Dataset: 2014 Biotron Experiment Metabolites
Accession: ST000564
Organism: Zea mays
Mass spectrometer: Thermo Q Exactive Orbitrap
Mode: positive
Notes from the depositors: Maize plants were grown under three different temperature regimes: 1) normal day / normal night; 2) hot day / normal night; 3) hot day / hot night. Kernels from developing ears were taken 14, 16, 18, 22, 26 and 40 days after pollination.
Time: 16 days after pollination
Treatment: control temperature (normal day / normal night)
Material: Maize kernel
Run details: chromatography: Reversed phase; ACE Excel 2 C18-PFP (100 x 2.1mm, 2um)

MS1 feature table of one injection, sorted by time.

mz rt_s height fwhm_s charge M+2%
414.077 457 4.3e5 7 1 -
217.059 457 4.2e5 6 2 -
454.066 457 3.3e5 7 1 -
266.576 457 2.0e5 6 - -
254.547 457 1.4e5 6 - -
233.535 457 3.0e5 6 - -
113.036 457 2.0e5 8 - -
349.093 457 1.0e5 3 - -
252.549 457 9.2e4 5 - -
234.034 457 3.0e5 6 - -
455.105 457 1.3e5 6 - -
205.036 457 1.1e5 6 - -
214.041 457 1.1e5 5 - -
190.086 458 1.3e5 5 - -
232.036 458 9.2e4 6 - -
449.087 458 2.1e5 7 1 -
253.522 458 1.5e5 5 - -
349.183 458 4.8e5 4 1 -
344.228 458 4.2e5 4 1 -
372.259 458 1.5e5 4 - -
327.202 458 1.1e5 4 - -
102.007 459 1.7e5 3 - -
320.124 459 1.3e5 8 - -
303.111 460 2.3e5 3 1 -
383.095 460 2.8e5 4 1 -
102.061 460 1.9e5 3 - -
532.167 460 9.3e4 4 - -
99.014 461 2.2e5 26 - -
285.560 461 1.3e5 5 2 -
187.654 461 1.4e5 5 2 -
241.060 462 2.6e5 3 2 -
172.957 462 8.9e4 33 - -
91.028 463 6.9e5 11 - -
190.536 463 5.1e5 3 2 -
323.074 463 3.4e5 3 1 -
211.050 463 2.3e5 3 2 -
194.175 463 2.2e5 10 - -
113.036 463 1.7e5 3 - -
135.063 463 1.0e5 11 - -
131.107 463 1.0e5 9 - -
416.133 463 2.4e5 3 1 -
180.099 463 2.0e5 13 - -
187.560 463 1.1e5 5 - -
139.039 463 8.7e4 5 - -
73.066 463 1.0e5 12 - -
192.096 464 1.1e5 3 - -
200.053 464 8.9e4 4 - -
196.537 464 8.8e4 3 - -
190.083 464 5.6e5 4 - -
192.066 464 1.8e5 4 - -
158.118 464 1.6e5 19 - -
217.050 465 1.6e5 4 - -
112.520 465 9.9e4 16 - -
91.025 465 9.5e4 3 - -
173.030 465 1.3e6 223 - -
159.092 465 9.3e4 3 - -
158.490 465 8.9e4 12 - -
289.050 465 8.7e4 3 - -
123.055 465 1.2e5 120 - -
70.013 466 4.3e5 9 - -
92.523 466 2.5e5 116 - -
124.040 466 8.9e4 2 - -
199.988 466 1.6e6 226 - -
82.023 466 3.3e5 19 - -
209.573 466 1.2e5 4 - -
91.025 466 1.2e5 5 - -
266.121 466 1.1e5 4 - -
204.102 466 1.3e5 4 - -
146.165 467 1.2e6 94 1 -
123.049 467 7.6e5 11 - -
89.507 467 1.0e6 11 - -
179.003 468 8.7e4 12 - -
70.013 468 3.5e5 2 - -
114.559 469 1.5e5 3 - -
197.993 469 1.1e5 96 - -
110.522 469 9.8e5 17 - -
91.028 469 6.3e5 3 - -
388.255 469 2.5e5 4 1 -
146.039 469 1.2e5 170 - -
416.285 469 8.7e4 3 - -
89.507 469 1.1e6 2 - -
156.042 469 2.9e5 12 - -
393.209 469 2.7e5 4 1 -
215.126 470 1.3e5 7 - -
89.108 470 1.4e5 116 - -
91.028 470 6.0e5 7 - -
83.518 470 1.3e5 14 - -
376.079 471 1.4e5 4 1 -
360.106 471 1.3e6 4 1 3
229.566 471 8.7e5 4 2 -
209.052 471 7.7e5 4 2 -
355.150 471 4.1e5 4 1 -
295.129 471 2.1e5 4 1 -
237.552 471 1.2e5 3 2 -
217.038 471 1.1e5 4 - -
282.089 472 3.9e5 4 2 -
176.071 472 3.0e5 4 1 -
113.036 472 1.6e5 19 - -
261.576 472 1.3e5 4 - -
318.554 472 1.3e5 4 2 -
